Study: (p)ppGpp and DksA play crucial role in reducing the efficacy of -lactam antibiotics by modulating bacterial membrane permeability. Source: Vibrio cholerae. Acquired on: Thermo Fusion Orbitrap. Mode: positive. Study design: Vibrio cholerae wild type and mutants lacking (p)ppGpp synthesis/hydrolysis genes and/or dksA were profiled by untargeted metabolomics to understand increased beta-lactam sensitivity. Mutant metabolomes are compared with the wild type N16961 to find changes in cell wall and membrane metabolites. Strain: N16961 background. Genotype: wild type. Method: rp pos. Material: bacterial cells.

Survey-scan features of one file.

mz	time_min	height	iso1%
139.039	13.52	4.3e3	-
145.035	13.52	4.2e3	-
284.929	13.52	4.2e3	-
137.060	13.54	8.3e3	-
125.071	13.54	5.6e3	-
165.091	13.57	3.0e4	-
141.091	13.57	1.8e4	-
226.159	13.57	5.6e3	-
153.054	13.57	5.6e3	-
594.158	13.60	6.9e3	-
131.961	13.60	4.7e3	-
129.055	13.63	9.5e3	-
195.101	13.63	6.2e3	-
181.002	13.63	5.9e3	-
166.986	13.63	4.9e3	-
193.122	13.66	7.0e3	-
173.081	13.69	7.0e3	-
251.201	13.69	6.9e3	-
141.055	13.69	6.0e3	-
81.045	13.69	5.8e3	-
150.112	13.69	5.0e3	-
181.085	13.69	3.9e3	-
111.055	13.72	4.8e3	-
289.237	13.75	6.1e3	-
129.054	13.78	8.2e3	-
279.272	13.81	5.6e3	-
